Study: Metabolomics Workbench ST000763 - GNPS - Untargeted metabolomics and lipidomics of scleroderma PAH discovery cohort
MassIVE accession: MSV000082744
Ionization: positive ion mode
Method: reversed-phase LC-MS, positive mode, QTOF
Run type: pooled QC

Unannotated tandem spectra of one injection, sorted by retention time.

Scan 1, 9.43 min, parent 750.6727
715.6664:6 603.5186:7 589.5151:5 577.5229:11 563.5017:13 549.4894:100 535.4626:6 521.4524:14 505.4268:14 495.4480:7 493.4297:14 479.4090:18 477.3951:35 463.3751:5 453.3955:9 451.4016:3 451.3757:14 88.1134:30

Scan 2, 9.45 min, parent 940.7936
940.7841:100 923.7576:3 923.7008:1 922.7902:1 905.7543:53 649.5223:1 645.4937:2 625.5171:4 623.5027:8 621.4885:7 605.5494:3 603.5317:20 601.5126:2 595.4726:5 577.5165:9 337.2737:1 285.2192:4 267.2104:2

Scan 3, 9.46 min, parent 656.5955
656.5966:12 639.5755:13 639.4304:6 621.4279:3 591.3783:18 579.3353:3 549.2897:7 369.3510:100 309.0458:11 287.2774:3 281.0140:5 271.2381:2 271.2173:4 243.2109:2 161.1355:2 147.1176:4 135.1198:2

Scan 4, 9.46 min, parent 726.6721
726.6652:100 667.4837:2 537.5067:1 537.4837:5 523.4760:7 509.4904:1 509.4523:18 495.4420:5 481.4250:22 467.4135:12 467.3897:3 453.3911:7 439.3895:1 390.2689:1 337.2716:2 211.2080:2 88.1125:7 88.0738:1

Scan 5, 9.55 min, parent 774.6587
774.6606:100 756.5901:1 756.5299:2 715.4777:5 715.4526:2 602.5397:1 601.5077:3 551.5012:35 501.3965:23 493.4362:2 491.4035:3 467.4225:3 465.4019:2 465.3745:2 445.2116:3 445.1892:2 184.0720:6 161.1333:2

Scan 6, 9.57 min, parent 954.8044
954.8007:100 937.7664:3 937.7292:2 919.7814:2 919.7448:3 896.6880:2 889.6324:2 872.6928:7 872.6680:8 869.7151:2 847.5530:11 796.6543:6 796.6293:2 655.5212:4 633.5322:5 621.2913:2 603.5240:2 591.5356:3

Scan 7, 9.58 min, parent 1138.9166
1120.8689:7 796.6393:6 705.5342:100 557.3857:19 482.3674:10 425.2892:5 423.2789:13 421.2654:8 405.2611:10 387.2544:8 369.2421:2 359.2515:7 349.2764:2 265.2571:6 263.2283:3

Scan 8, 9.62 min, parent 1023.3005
1023.3083:100 59.0639:1

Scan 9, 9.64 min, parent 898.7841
898.7728:100 620.4702:1 619.4704:1 618.4506:1 598.4900:1 589.5118:1 587.5031:1 100.1136:14 83.0885:1

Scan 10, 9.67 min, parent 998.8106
899.7542:22 822.6649:28 742.6155:39 601.5099:24 185.0816:32 184.0712:44 100.1127:100

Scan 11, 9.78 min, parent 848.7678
848.7635:100 831.7961:1 620.4768:1 100.1134:19 83.0872:1 74.0988:2

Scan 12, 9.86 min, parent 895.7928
878.7290:99 860.7208:11 650.5198:8 624.5038:15 602.5219:30 601.5195:15 600.5069:100 599.5028:55 598.4899:96 597.4866:51 596.4764:29 595.4717:16 574.4905:36 573.4854:22 548.4741:9 547.4700:6 337.2739:9 261.2215:6

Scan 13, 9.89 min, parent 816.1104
185.0760:5 184.0741:100

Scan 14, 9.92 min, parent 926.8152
926.8093:100 923.8563:1 923.7773:1 646.4904:2 645.4838:1 622.4878:1 621.4897:1 600.5035:1 100.1136:15 83.0874:1

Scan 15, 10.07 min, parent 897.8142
880.7470:100 862.7383:12 626.5217:23 625.5199:9 624.5056:36 623.5037:16 604.5386:12 602.5219:68 601.5189:34 600.5073:75 599.5038:40 598.4912:59 597.4866:33 576.5070:87 575.5038:51 574.4921:11 550.4907:15 549.4866:10

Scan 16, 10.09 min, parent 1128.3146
1128.3159:100 1124.6813:1 1111.2915:3 577.1278:1 503.1049:5 489.0575:1 429.0876:11 415.0357:2 400.9910:1 369.1192:1 355.0685:13 341.0161:2 295.1011:2 281.0505:5 267.0009:1 221.0844:4 207.0306:1 147.0637:1

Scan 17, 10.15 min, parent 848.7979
831.7358:30 813.7267:8 603.5275:31 602.5202:20 601.5201:7 579.5295:7 577.5107:49 576.5046:35 575.4962:100 574.4915:80 573.4875:22 553.5092:25 552.5068:26 551.4954:63 550.4908:47 549.4811:48 548.4753:27 547.4698:10

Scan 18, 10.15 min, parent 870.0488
782.5897:33 782.5631:100 595.4948:29 575.5064:29 551.5037:56 551.4755:84 550.4866:56

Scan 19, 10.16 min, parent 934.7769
934.7806:100 917.7728:6 917.7453:2 916.8558:16 916.8129:2 852.7115:2 852.6733:2 649.5170:1 647.5143:2 637.5530:1 637.5198:8 635.4930:1 630.6280:4 613.5206:4 589.5179:26 311.2420:3 264.2697:3 203.1860:1

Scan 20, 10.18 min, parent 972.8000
972.7966:100 955.7692:4 867.8315:1 699.5372:3 673.5344:2 673.4407:1 653.5461:1 651.5320:6 649.5266:2 627.5336:11 625.5182:11 623.5041:2 339.2889:1 313.2671:1 311.2380:1 203.1810:1 116.1449:2 88.1148:1

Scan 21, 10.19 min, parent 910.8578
893.7584:62 892.8418:69 651.5316:19 637.5145:22 625.5201:24 623.5048:16 613.5190:20 612.6000:13 611.5018:34 601.5147:11 591.5369:8 589.5182:100 587.5012:7 577.5203:23 563.5049:32 313.2565:6 287.2359:7 264.2663:9

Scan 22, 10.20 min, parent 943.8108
940.8431:7 877.7093:5 661.4304:11 632.5751:8 631.5630:10 575.4962:4 100.1148:6 89.1176:11 88.1135:100 88.0773:22

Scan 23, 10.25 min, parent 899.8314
882.7617:93 864.7498:15 628.5344:7 626.5215:38 625.5178:17 604.5371:66 603.5333:34 602.5211:100 601.5182:55 600.5054:98 599.5027:55 598.4901:22 597.4872:11 578.5222:14 577.5181:9 576.5062:28 575.5027:16 550.4893:6

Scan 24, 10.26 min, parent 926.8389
909.7810:100 891.7724:12 653.5414:13 652.5366:10 631.5570:7 630.5546:7 629.5418:56 628.5378:47 627.5267:70 626.5211:50 625.5195:13 604.5351:7 603.5256:47 602.5206:45 601.5137:26 600.5077:9 577.5109:14 576.5068:14

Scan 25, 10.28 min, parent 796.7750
579.5353:16 551.5037:48 523.4725:100 495.4417:22

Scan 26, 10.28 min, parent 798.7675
581.5416:19 580.5347:14 579.5306:6 553.5083:49 552.5089:41 551.5021:11 525.4789:100 524.4754:100 523.4727:28 497.4478:19 496.4439:21 495.4393:7 239.2376:2

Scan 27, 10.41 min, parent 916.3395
916.3384:100 614.8926:3 613.8899:18 612.8863:52 611.8794:54 610.8769:5

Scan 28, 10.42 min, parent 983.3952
983.3819:18 100.1133:100 88.1128:6 83.0857:8 55.0569:6

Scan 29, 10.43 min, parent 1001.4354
1001.4369:100 895.8910:7 700.5364:8 656.5759:6 102.1309:1 100.1134:3 88.1181:2 88.1141:3

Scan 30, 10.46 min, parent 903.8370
886.7843:70 868.7787:11 630.5443:29 629.5433:26 628.5389:12 608.5623:20 607.5588:23 606.5469:67 605.5411:69 604.5312:94 603.5253:100 602.5199:78 601.5132:40 600.5106:15 580.5281:21 579.5253:32 578.5194:23 577.5195:11

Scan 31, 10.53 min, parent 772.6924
772.6903:100 369.3459:4 344.1935:14 343.1991:7 184.0743:4 100.1135:33 83.0886:3

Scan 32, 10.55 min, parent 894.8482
894.8424:100 859.7271:19 829.6877:28 614.6238:18 88.1107:11 88.0759:5

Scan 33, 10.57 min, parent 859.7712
859.7648:100 603.5367:30 601.5309:1 579.5409:6 577.5216:37 575.6837:1 575.5236:1 575.4966:5 369.3476:2 313.2679:2

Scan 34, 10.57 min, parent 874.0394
856.7471:28 602.4988:19 600.5089:44 600.4817:18 599.5128:37 578.5219:54 577.5164:32 576.5976:14 576.5434:14 576.5211:29 576.4959:32 575.5001:100 574.5981:23 573.4957:23 264.2762:9

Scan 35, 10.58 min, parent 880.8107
880.8141:100 878.0157:1 863.7828:1 607.5488:10 606.5451:15 605.5414:10 604.5400:4 603.5323:2 583.5516:1 583.5306:1 582.5449:4 581.5329:13 580.5304:18 579.5264:17 578.5187:9 577.5139:6 576.5052:1 575.5037:1

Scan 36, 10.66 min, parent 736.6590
736.6621:100 719.5711:3 701.5748:3 367.1698:5 333.1665:2 179.0051:2 116.1447:17 88.1143:14 88.0777:31

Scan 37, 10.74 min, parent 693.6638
370.3557:100 369.3520:78 243.2110:2 161.1329:3 147.1160:3

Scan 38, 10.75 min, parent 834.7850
834.7757:66 774.5629:4 589.5554:8 575.5060:15 561.5631:4 561.5267:100 561.4846:7 537.5529:9 537.5287:18 537.5052:13 184.0730:52 155.1843:4 71.0887:3

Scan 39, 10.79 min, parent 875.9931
858.7711:22 858.7363:4 840.7681:4 604.5395:15 603.5381:7 602.5234:100 601.5150:41 578.5875:3 578.5229:76 577.5197:49 576.5043:89 575.5008:45 339.2925:2 265.2476:3

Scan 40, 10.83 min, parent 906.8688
889.8215:3 633.5803:33 632.5644:5 609.5724:16 608.5714:15 607.5591:100 606.5543:67 605.5424:82 604.5372:57 603.5383:14 579.5215:3 577.5196:40 576.5048:3 341.3051:2

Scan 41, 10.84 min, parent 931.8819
914.8289:23 660.6024:4 658.5890:9 657.5796:4 634.5847:78 633.5837:37 632.5695:100 631.5678:43 630.5545:40 629.5499:19 608.5712:7 606.5550:13 605.5510:7 604.5405:27 603.5363:15 602.5239:71 601.5199:35 576.5078:5

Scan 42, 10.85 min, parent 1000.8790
579.5377:100 100.1132:35 88.1145:53 88.0821:31

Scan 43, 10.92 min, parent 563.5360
563.5401:100 116.1466:2 88.1161:2 57.0745:1

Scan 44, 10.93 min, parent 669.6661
370.3558:100 369.3517:67 243.2107:2 161.1324:3 147.1174:3 135.1169:2

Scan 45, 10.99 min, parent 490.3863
490.3868:100 149.0294:5 149.0182:3 100.1129:60 88.1211:1 83.0873:3

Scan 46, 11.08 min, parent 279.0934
279.0901:100 219.0863:29 219.0544:25 219.0178:2 218.9436:8 205.0977:3 205.0832:7 201.0481:50 159.0333:35 158.9957:48 158.0101:2 154.0771:2 149.0245:28 98.9759:74 54.9898:5

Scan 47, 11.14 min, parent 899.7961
899.7939:100 882.7639:6 882.7398:1 812.6164:1 774.5264:1 626.5108:1 607.5669:2 604.5458:1 603.5294:2 602.5236:13 601.5107:5 600.5247:4 600.4995:5 599.5200:3 599.4930:3 578.5317:2 313.2776:1

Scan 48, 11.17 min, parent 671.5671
671.5758:100 370.3552:22 369.3532:18 369.1679:1 303.2303:2 267.2026:1 247.2444:1 203.1754:1 161.1308:1 147.1182:1 133.1035:1

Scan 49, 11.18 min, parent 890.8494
890.8463:100 888.0035:2 873.8217:9 645.6160:9 619.6044:5 617.5884:50 605.5569:3 603.5359:14 593.5901:46 591.5693:44 590.5225:2 589.5583:16 578.5397:1 577.5219:3 575.4999:5 563.5342:1 549.5007:2 547.4715:3

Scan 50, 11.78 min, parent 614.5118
614.5161:100 597.4530:10 597.3818:9 579.5377:4 579.3767:30 563.3408:23 555.1597:2 551.3281:2 549.3238:7 533.3122:4 521.2612:3 489.0402:2 295.0298:8 281.0136:23 266.9965:8 252.9843:4 238.9698:3 100.1134:24

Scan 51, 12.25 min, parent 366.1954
366.1966:30 331.9476:14 314.9250:8 305.9383:4 296.9155:9 279.0924:100 278.9037:5 201.0484:15 88.1134:31

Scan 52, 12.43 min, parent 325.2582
325.2615:11 308.1639:14 264.9908:100 223.9764:3 223.1061:23 222.9731:12 181.0619:3 107.9701:25 88.1134:71

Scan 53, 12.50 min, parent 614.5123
614.5153:100 597.4535:4 597.3844:5 579.3724:18 563.3439:14 554.2084:1 551.3082:2 549.3400:5 536.1955:1 521.2598:2 309.0441:4 297.0084:2 295.0280:6 281.0157:13 266.9985:4 252.9876:4 238.9679:1 100.1130:23

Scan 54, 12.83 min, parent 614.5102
614.5160:100 597.4626:6 597.3789:4 579.5011:1 579.3751:16 563.3458:15 551.3146:1 549.3265:3 535.2815:2 309.0837:1 309.0441:2 295.0305:6 281.0145:15 267.0016:5 252.9856:4 238.9685:1 100.1127:25 83.0875:1

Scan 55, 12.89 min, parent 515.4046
455.2213:100 437.2325:7 437.2148:55 414.2714:7 329.2166:20 143.0154:19 100.1130:6 88.1147:3 55.0189:3

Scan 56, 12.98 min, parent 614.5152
614.5149:100 597.4628:5 597.3846:6 579.3797:19 563.3423:14 554.3379:1 554.2133:1 551.2972:1 549.3436:2 549.3238:3 309.0533:2 295.0320:5 281.0142:12 267.0001:5 252.9828:1 238.9801:2 100.1125:21 83.0877:1

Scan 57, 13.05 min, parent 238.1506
238.1542:100 196.1407:5 99.9773:13 88.1141:25 84.0827:6

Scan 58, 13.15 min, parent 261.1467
242.9703:34 220.0552:11 201.0587:27 200.9258:9 160.0358:25 159.9986:15 159.9102:6 159.0327:16 158.9964:22 142.0392:7 141.0343:5 141.0045:25 140.9580:16 140.0027:41 118.9680:3 99.9790:31 98.9755:100 88.1136:3

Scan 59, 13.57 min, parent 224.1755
224.1752:62 182.9873:11 182.1289:13 182.0896:6 164.9894:7 164.1150:6 163.9684:100 150.0266:11 140.9497:6 123.9649:16 123.0547:5 122.9423:44 122.0700:4 119.9802:17 107.9683:11 84.0803:4 80.9490:8 78.9540:6

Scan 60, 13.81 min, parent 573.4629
573.4642:100 513.2448:16 513.2112:9 513.1631:5 477.2113:2 469.1736:2 455.2165:17 453.1721:7 426.9381:5 413.2697:5 335.1213:6 268.0363:1 261.1205:6 261.1011:4 59.0648:16

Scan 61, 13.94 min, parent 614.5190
614.5147:100 597.4688:6 597.3876:3 597.3656:3 579.5381:2 579.3772:23 563.3394:17 551.2971:2 549.3225:4 535.2730:4 309.0425:5 297.0159:2 295.0320:10 281.0131:14 267.0003:5 252.9825:2 224.9552:2 100.1133:23

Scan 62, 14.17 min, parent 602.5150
537.2540:7 525.2165:29 88.1133:100 88.0774:35

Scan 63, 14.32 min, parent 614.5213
614.5176:100 597.4661:2 597.3912:7 579.3759:16 563.3451:17 551.3028:3 549.3265:4 309.0853:3 309.0488:2 295.0325:3 281.0400:1 281.0146:8 267.0009:7 252.9848:3 238.9660:2 133.0865:1 100.1135:21 83.0874:1

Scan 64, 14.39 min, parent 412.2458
412.2485:94 376.9219:6 351.9783:9 309.9307:2 133.9825:3 128.9573:3 100.1138:100 88.1141:5 83.0879:11 55.0564:3

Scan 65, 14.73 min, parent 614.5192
614.5173:100 597.4451:3 597.3873:4 579.3765:16 563.3404:12 554.1955:1 551.3268:1 549.3325:1 549.3214:2 521.2667:3 309.0492:3 295.0291:4 281.0144:12 267.0028:3 252.9823:3 238.9681:1 100.1130:25 83.0864:1

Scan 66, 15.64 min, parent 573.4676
573.4645:100 513.2711:6 513.1879:3 59.0634:20

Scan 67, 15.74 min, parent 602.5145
519.3026:7 217.1244:3 100.1142:3 88.1133:100 88.0772:39

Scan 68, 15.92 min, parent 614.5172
614.5161:100 597.4858:1 597.4609:1 597.3774:3 579.5372:1 579.3741:11 563.3408:8 549.3329:1 521.2609:2 429.2395:1 299.0349:1 295.0289:4 281.0138:8 267.0017:2 252.9842:2 100.1131:21 83.0885:2 55.0557:1

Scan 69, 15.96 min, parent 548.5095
548.5027:86 531.4796:14 489.2541:13 475.4149:100 419.3513:78 413.2690:2 317.1081:6 219.1726:3 167.0687:19 163.1126:9 149.0598:41 107.0493:19 102.1248:3 88.1133:4 74.0973:3

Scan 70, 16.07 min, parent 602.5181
525.2197:8 88.1129:100 88.0770:47

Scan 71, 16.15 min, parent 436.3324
392.0132:18 391.2880:61 348.0323:52 332.0339:5 315.9576:21 315.9221:42 271.9742:100 263.0544:72 213.9372:9 213.9316:17 169.9076:15 149.0249:31

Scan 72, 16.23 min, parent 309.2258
291.9628:100 248.9664:79 231.9422:41 184.1112:17 183.0527:11 128.9509:28 107.9664:7 104.9943:34 84.0821:12 80.9482:15

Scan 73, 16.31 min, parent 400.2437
340.0334:5 339.9717:38 339.9187:7 338.9620:5 279.9317:23 271.1555:7 257.9685:3 256.9618:4 220.9207:21 180.9791:5 128.9541:7 100.1150:3 98.9771:3 88.1136:100 88.0773:39 74.0979:20 70.0682:3

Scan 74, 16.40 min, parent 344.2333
344.2312:3 327.1982:5 327.0787:100 327.0091:47 251.0468:4 250.9996:19 233.0376:4 215.0253:7 174.9922:16 153.0686:3 152.0611:3 98.9852:22
